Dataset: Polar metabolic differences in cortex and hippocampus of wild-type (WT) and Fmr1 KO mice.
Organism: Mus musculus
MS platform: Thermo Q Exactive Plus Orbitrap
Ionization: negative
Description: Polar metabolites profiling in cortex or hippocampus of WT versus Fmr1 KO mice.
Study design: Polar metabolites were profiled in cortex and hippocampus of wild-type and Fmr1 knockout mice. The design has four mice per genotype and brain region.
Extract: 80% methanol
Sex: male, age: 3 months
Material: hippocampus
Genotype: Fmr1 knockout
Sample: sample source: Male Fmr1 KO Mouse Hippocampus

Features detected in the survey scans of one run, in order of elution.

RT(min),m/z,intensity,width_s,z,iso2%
8.70,335.095,1.1e5,7,-,-
8.71,431.060,2.1e5,20,-,-
8.71,431.122,1.9e5,20,-,-
8.71,306.042,8.9e4,4,-,-
8.72,173.967,6.8e5,10,-,-
8.72,146.038,4.7e5,7,-,-
8.72,205.159,3.1e5,13,-,-
8.72,273.000,1.7e5,14,-,-
8.72,99.007,1.6e5,6,-,-
8.72,309.068,1.4e5,15,-,-
8.72,305.904,1.3e5,10,-,-
8.73,483.106,6.2e5,17,-,-
8.73,647.160,2.9e5,14,1,-
8.75,434.085,3.6e5,12,-,-
8.75,131.034,3.5e5,6,-,-
8.75,123.044,2.6e5,8,-,-
8.75,260.089,1.3e5,24,-,-
8.75,683.080,2.1e5,14,1,-
8.75,397.129,1.2e5,11,-,-
8.75,391.033,7.1e4,25,-,-
8.77,382.100,4.4e5,20,-,-
8.77,339.063,3.8e5,12,-,-
8.77,143.045,3.2e5,6,-,-
8.77,154.061,3.1e5,14,-,-
8.77,228.099,2.6e5,17,-,-
8.77,76.519,2.5e5,14,-,-
8.77,293.043,1.6e5,8,-,-
8.77,425.064,1.3e5,13,-,-
8.78,423.030,1.2e5,37,-,-
8.78,356.059,9.8e4,20,-,-
8.78,401.016,7.9e4,24,-,-
8.79,613.161,2.8e5,13,-,-
8.79,110.035,2.0e5,7,-,-
8.79,73.028,1.8e5,10,-,-
8.79,264.109,1.7e5,13,-,-
8.79,304.061,1.5e5,20,-,-
8.79,283.058,1.3e5,8,-,-
8.79,487.011,9.7e4,7,-,-
8.80,306.095,6.7e5,23,-,-
8.80,306.053,2.9e5,18,-,-
8.80,453.073,1.7e5,13,-,-
8.80,665.173,1.3e5,11,-,-
8.80,676.052,8.3e4,10,-,-
8.82,557.080,4.1e5,25,-,-
8.82,146.033,2.7e5,6,-,-
8.82,306.058,7.6e5,20,-,-
8.82,254.078,5.4e5,18,-,-
8.82,306.048,1.4e5,7,-,-
8.82,243.075,1.2e5,4,-,-
8.84,168.042,4.8e5,17,-,-
8.84,306.100,3.1e5,20,-,-
8.84,328.059,2.6e5,14,-,-
8.84,321.025,1.1e5,6,-,-
8.85,551.037,2.5e5,14,1,-
8.85,419.066,1.2e5,7,-,-
8.85,289.069,1.0e5,18,-,-
8.85,383.104,7.1e4,24,-,-
8.85,358.090,6.7e4,14,-,-
8.86,145.987,4.1e5,6,-,-
8.86,130.045,4.0e5,8,-,-
8.86,321.037,3.2e5,13,-,-
8.86,307.114,2.9e5,18,-,-
8.86,533.139,2.8e5,13,-,-
8.86,390.081,2.5e5,17,-,-
8.86,145.050,2.3e5,10,-,-
8.86,228.064,2.2e5,15,-,-
8.86,413.081,1.9e5,3,-,-
8.86,280.035,1.7e5,4,-,-
8.86,305.904,1.7e5,4,-,-
8.87,482.122,7.6e5,13,1,-
8.87,489.143,5.0e5,11,-,-
8.87,665.194,2.0e5,10,-,-
8.87,362.988,6.7e4,15,-,-
8.89,157.032,6.8e5,23,-,-
8.89,521.132,4.6e5,10,1,-
8.89,70.028,4.4e5,24,-,-
8.89,122.984,3.3e5,21,-,-
8.89,148.051,2.5e5,23,-,-
8.89,309.084,1.7e5,15,-,-
8.89,272.077,1.3e5,3,-,-
8.89,597.041,1.0e5,3,-,-
8.89,358.110,9.8e4,13,-,-
8.89,601.135,7.1e4,8,-,-
8.91,664.191,4.2e5,11,-,-
8.91,146.102,3.4e5,14,-,-
8.91,147.051,3.3e5,6,-,-
8.91,146.027,3.3e5,10,-,-
8.91,95.960,2.6e5,15,-,-
8.91,294.052,2.5e5,13,-,-
8.91,354.027,2.3e5,17,-,-
8.91,196.022,2.2e5,8,-,-
8.91,372.074,1.4e5,8,-,-
8.92,286.060,3.6e5,18,-,-
8.92,469.098,8.4e4,8,-,-
8.94,357.107,8.0e5,11,-,-
8.94,532.155,8.0e5,10,1,-
8.94,397.114,3.5e5,11,1,-
8.94,572.163,2.8e5,10,1,-
8.94,297.244,1.4e5,32,-,-
8.94,521.104,1.2e5,10,-,-
8.94,343.076,4.2e5,13,-,-
8.94,371.058,7.8e4,15,-,-
8.94,349.018,6.7e4,15,-,-
8.96,96.992,7.0e5,23,-,-
8.96,154.061,2.7e5,6,-,-
8.96,278.529,2.2e5,11,-,-
8.96,389.097,2.2e5,4,-,-
8.96,242.078,1.6e5,4,-,-
8.96,518.110,1.2e5,4,-,-
8.96,287.064,1.1e5,4,-,-
8.96,371.071,5.5e5,13,-,-
8.96,612.115,1.4e5,28,-,-
8.96,529.121,7.5e4,13,-,-
8.98,166.028,5.7e5,14,-,-
8.98,130.055,5.1e5,8,-,-
8.98,132.054,4.4e5,18,-,-
8.98,98.023,4.1e5,28,-,-
8.98,315.081,2.4e5,18,-,-
8.98,468.032,1.5e5,13,-,-
8.99,343.064,2.5e5,14,-,-
8.99,315.069,1.8e5,17,-,-
8.99,623.038,1.7e5,17,-,-
8.99,337.077,1.5e5,18,-,-
8.99,468.129,1.1e5,15,-,-
8.99,587.126,9.5e4,10,-,-
8.99,362.999,7.5e4,14,-,-
8.99,444.068,7.4e4,13,-,-
9.01,609.086,4.2e5,25,1,-
9.01,154.014,3.4e5,7,-,-
9.01,536.096,3.2e5,17,1,-
9.01,315.096,2.8e5,11,-,-
9.01,129.031,2.2e5,6,-,-
9.01,343.091,2.1e5,18,1,-
9.01,478.091,2.0e5,18,-,-
9.01,341.078,1.2e5,6,-,-
9.01,475.098,1.2e5,18,-,-
9.01,534.160,1.0e5,3,-,-
9.01,480.183,1.0e5,18,-,-
9.01,323.092,7.0e4,15,-,-
9.03,404.060,4.8e5,12,1,-
9.03,146.103,3.8e5,8,-,-
9.03,168.027,3.3e5,23,-,-
9.03,336.998,1.7e5,14,-,-
9.03,336.000,1.3e5,11,-,-
9.03,330.064,1.1e5,6,-,-
9.03,595.044,3.8e5,14,1,-
9.03,408.011,9.5e4,23,-,-
9.03,580.046,7.2e4,14,-,-
9.05,634.153,8.2e5,13,1,7
9.05,131.081,7.0e5,17,-,-
9.05,146.054,4.9e5,10,-,-
9.05,335.003,3.9e5,15,-,-
9.05,498.044,3.0e5,20,-,-
9.05,96.008,1.9e5,14,-,-
9.05,630.112,1.8e5,21,-,-
9.05,302.055,1.4e5,18,-,-
9.05,405.044,1.4e5,21,-,-
9.05,423.010,1.3e5,17,-,-
9.05,243.044,1.3e5,4,-,-
9.06,412.078,8.5e4,15,-,-
9.08,132.023,8.0e5,8,-,-
9.08,334.126,4.6e5,14,-,-
9.08,329.060,2.9e5,14,-,-
9.08,247.039,2.8e5,10,-,-
9.08,114.055,2.3e5,31,-,-
9.08,171.138,2.0e5,8,-,-
9.08,132.018,1.8e5,10,-,-
9.08,329.048,1.3e5,13,-,-
9.08,250.093,1.1e5,18,-,-
9.08,476.101,8.5e4,6,-,-
9.08,425.999,2.2e5,15,-,-
9.08,576.075,8.5e4,21,-,-
9.08,465.112,7.9e4,18,-,-
9.10,132.024,7.6e5,11,-,-
9.10,174.087,4.0e5,11,-,-
9.10,301.053,3.8e5,12,-,-
9.10,290.968,3.8e5,18,-,-
9.10,131.980,2.9e5,11,-,-
9.10,91.027,2.6e5,38,-,-
9.10,301.065,2.4e5,14,-,-
9.10,498.077,1.9e5,21,1,-
9.10,272.054,1.4e5,17,-,-
9.10,657.042,8.7e4,6,-,-
9.10,252.018,8.3e4,7,-,-
9.10,251.078,7.9e4,14,-,-
9.10,504.078,3.7e5,14,-,-
9.10,459.032,2.4e5,12,-,-
9.10,504.000,1.5e5,15,-,-
9.10,462.102,1.3e5,11,-,-
9.10,240.112,1.3e5,13,-,-
9.12,853.053,4.3e5,8,-,-
9.12,142.050,3.5e5,13,-,-
9.12,343.020,2.8e5,11,-,-
9.12,304.044,2.7e5,10,-,-
9.12,290.088,2.6e5,19,-,-
9.12,914.129,1.7e5,10,-,-
9.12,88.042,1.6e5,10,-,-
9.12,110.035,1.5e5,31,-,-
9.12,423.126,1.3e5,8,-,-
9.12,349.026,1.0e5,8,-,-
